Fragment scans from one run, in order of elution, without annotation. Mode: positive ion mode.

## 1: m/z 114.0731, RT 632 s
72.9371	45
73.0467	26
86.0712	6
90.9476	30
91.0573	100
108.9582	7

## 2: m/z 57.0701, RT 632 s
53.0026	100

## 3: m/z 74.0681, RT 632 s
54.0422	7
56.0498	40
56.0578	100
57.0337	17
57.0447	6
59.5213	32
60.0216	8
60.5200	6
68.5263	12
71.0290	7

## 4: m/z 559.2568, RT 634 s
157.1011	5
159.1163	5
253.1944	100
271.2050	17
299.1978	6
351.1622	20
389.2468	8
407.2575	14
425.2671	18
443.2749	5

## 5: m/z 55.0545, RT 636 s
53.0025	22
53.0389	36
55.0545	100

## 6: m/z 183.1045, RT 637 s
72.9371	6
105.0335	4
113.0231	6
113.9636	16
118.9672	7
131.9742	13
139.0953	4
140.0718	10
141.0792	10
141.9588	8
154.1060	100
155.0900	14
159.9687	9
183.1035	28

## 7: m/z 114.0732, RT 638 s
72.9371	43
73.0468	24
86.0712	5
90.9476	28
91.0573	100
108.9582	8

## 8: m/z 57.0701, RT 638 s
53.0025	100

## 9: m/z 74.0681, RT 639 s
56.0498	39
56.0579	100
57.0337	17
57.0449	7
57.0702	6
58.9979	6
59.5212	34
60.0217	11
60.5200	8
68.0437	6
68.5262	13
69.0270	5
69.5253	7
71.0291	22
74.0679	35

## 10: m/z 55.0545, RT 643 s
53.0025	19
53.0389	38
55.0545	100

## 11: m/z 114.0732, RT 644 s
71.0291	4
72.9371	40
73.0467	23
86.0712	4
90.9476	25
91.0573	100
108.9582	6

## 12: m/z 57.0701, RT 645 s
53.0024	100

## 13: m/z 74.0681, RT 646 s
56.0499	31
56.0579	100
57.0337	14
59.5212	29
68.5264	19
71.0291	17
71.5297	6
74.0680	21

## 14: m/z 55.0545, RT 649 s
53.0025	21
53.0389	36
55.0545	100

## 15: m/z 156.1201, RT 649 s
59.9448	6
72.9370	13
77.0417	12
90.9476	11
105.0728	100
113.9631	13
114.0660	8
114.9653	15
131.9739	11
132.9762	14
133.1038	36

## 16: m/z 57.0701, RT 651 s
53.0026	100

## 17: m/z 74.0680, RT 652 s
51.9794	5
56.0498	35
56.0578	100
57.0337	20
59.5212	27
60.0216	6
65.5856	6
68.5265	23
69.0269	10
71.0291	18
72.0279	13
74.0681	21

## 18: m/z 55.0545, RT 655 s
51.0232	2
53.0026	18
53.0389	38
55.0545	100

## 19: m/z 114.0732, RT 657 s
71.0290	6
72.0807	5
72.9371	45
73.0467	26
86.0712	5
90.9475	28
91.0572	100
108.9582	8

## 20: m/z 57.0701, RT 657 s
53.0024	100

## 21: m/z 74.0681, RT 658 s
56.0498	30
56.0578	100
57.0335	9
58.9977	8
59.5213	30
68.5264	27
69.5252	8
71.0288	15
74.0680	21

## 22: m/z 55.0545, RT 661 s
51.0233	2
53.0025	20
53.0389	36
55.0545	100

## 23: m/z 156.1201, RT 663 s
52.9661	6
53.0467	5
72.9371	12
103.0951	7
105.0730	100
105.8475	6
110.0716	9
113.9638	13
114.9655	10
118.0499	7
131.9746	16
132.9743	8
133.1042	50
138.0895	8

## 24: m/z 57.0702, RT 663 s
53.0026	100

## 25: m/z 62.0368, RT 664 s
59.5212	5
59.7914	4
62.0369	100

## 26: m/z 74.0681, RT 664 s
54.0420	6
56.0499	31
56.0579	100
57.0337	10
57.0450	8
59.5212	33
60.0217	15
60.5202	9
68.5265	33
69.0267	6
69.5248	7
71.0290	24
72.0281	7

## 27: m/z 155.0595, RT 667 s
72.9371	46
90.9475	29
95.0855	4
108.9584	7
113.9636	100
131.9742	65

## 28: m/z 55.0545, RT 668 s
53.0026	19
53.0389	39
55.0545	100

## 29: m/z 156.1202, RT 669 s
72.9371	8
77.0418	14
90.9476	12
105.0729	100
113.9637	13
114.9655	10
131.9747	8
132.9771	9
133.1047	33

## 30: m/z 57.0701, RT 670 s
53.0025	100

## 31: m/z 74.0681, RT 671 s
56.0499	42
56.0579	100
57.0337	20
58.9981	8
59.5214	45
60.0216	8
60.5201	13
68.5263	20
71.0292	15
71.5294	9

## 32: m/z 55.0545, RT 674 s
53.0025	19
53.0389	38
55.0545	100

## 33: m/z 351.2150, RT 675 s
71.0855	10
81.0335	9
91.0543	9
95.0489	9
99.0437	10
104.1070	8
116.0704	11
137.0594	7
151.1119	18
177.0914	7
184.0736	9
187.0757	8
203.0818	13
203.1432	9
253.1958	8
315.1946	16
333.2043	20
351.2124	100

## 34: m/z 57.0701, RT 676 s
53.0025	100

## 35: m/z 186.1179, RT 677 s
85.0283	17
114.0548	18
126.0549	18
158.0603	5
186.1180	100

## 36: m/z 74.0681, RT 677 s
56.0498	40
56.0579	100
57.0338	14
58.9982	6
59.5213	30
60.0219	6
60.5202	10
68.5265	31
69.5253	13
71.0292	22
74.0681	23

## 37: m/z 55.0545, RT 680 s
51.0233	2
53.0025	19
53.0389	35
55.0545	100

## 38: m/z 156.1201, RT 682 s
50.9634	6
72.9371	13
73.9376	8
77.0416	10
78.9309	5
105.0729	100
110.1046	8
113.9634	11
114.9652	10
132.9759	6
133.1041	37

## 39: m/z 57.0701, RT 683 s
53.0026	100

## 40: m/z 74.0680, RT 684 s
56.0498	42
56.0579	100
57.0336	22
59.5212	33
60.0217	12
60.5201	11
68.5263	24
69.0268	7
69.5254	8
71.0290	22

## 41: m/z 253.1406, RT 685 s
67.0546	6
67.8792	4
81.0701	5
95.0859	4
104.1211	6
120.0803	8
139.1526	5
157.1014	6
159.0978	4
180.0803	9
210.0923	7
236.0119	5
253.1405	100

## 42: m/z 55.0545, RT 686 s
51.0233	2
53.0025	21
53.0389	38
55.0545	100

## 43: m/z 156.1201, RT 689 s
72.9372	10
77.0376	5
77.0416	11
93.0367	6
105.0729	100
113.9634	12
114.9645	7
131.9739	7
132.9759	7
133.1042	33

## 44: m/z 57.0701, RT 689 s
53.0025	100

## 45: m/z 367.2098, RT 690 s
54.0333	5
85.0281	10
99.0443	6
105.0701	5
117.0695	5
135.0798	7
137.0597	10
151.1113	7
252.8321	5
286.7654	5
313.1786	9
318.3713	5
331.1909	11
349.1943	7
367.2076	100

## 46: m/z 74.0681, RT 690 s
56.0498	34
56.0578	100
57.0337	16
59.5212	35
60.5199	15
61.8582	7
64.4875	8
65.0465	6
68.5263	12
69.5250	8
71.0290	17
72.0278	9
74.0681	26

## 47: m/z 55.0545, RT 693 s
53.0025	19
53.0389	37
55.0545	100

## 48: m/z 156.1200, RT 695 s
72.9372	8
77.0417	9
90.9473	6
105.0729	100
113.9636	15
114.9651	10
115.0383	5
132.9770	8
133.1042	42

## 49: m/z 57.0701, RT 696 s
53.0025	100

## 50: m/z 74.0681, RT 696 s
56.0497	35
56.0579	100
57.0337	19
58.9982	6
59.5214	35
60.0217	12
66.0837	6
68.5264	26
69.5252	10
71.0290	31
72.0278	11

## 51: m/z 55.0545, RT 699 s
51.0234	2
53.0025	19
53.0389	36
55.0545	100

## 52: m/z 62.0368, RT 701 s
51.5067	4
56.5280	4
62.0369	100

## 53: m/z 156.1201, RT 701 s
72.9371	6
77.0416	10
105.0730	100
113.9635	12
114.9662	6
131.9743	8
132.9757	8
133.1042	41

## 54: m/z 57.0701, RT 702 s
53.0026	100

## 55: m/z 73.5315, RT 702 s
55.0545	100
56.0578	7

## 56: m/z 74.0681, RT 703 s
52.9629	5
56.0497	33
56.0578	100
57.0338	18
59.5213	37
60.5202	16
68.5264	18
69.5254	8
71.0291	15
74.0680	25

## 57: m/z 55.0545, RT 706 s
51.0233	2
53.0025	17
53.0389	43
55.0545	100

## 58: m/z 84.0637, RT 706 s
56.0498	100

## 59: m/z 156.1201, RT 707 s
72.9369	10
77.0415	7
90.9476	5
93.0365	6
105.0729	100
113.9634	9
114.9664	11
126.9046	4
131.9743	8
132.9771	5
133.1042	35

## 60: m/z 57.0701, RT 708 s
53.0025	100

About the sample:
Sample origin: Homo sapiens
Material: cord serum
Method: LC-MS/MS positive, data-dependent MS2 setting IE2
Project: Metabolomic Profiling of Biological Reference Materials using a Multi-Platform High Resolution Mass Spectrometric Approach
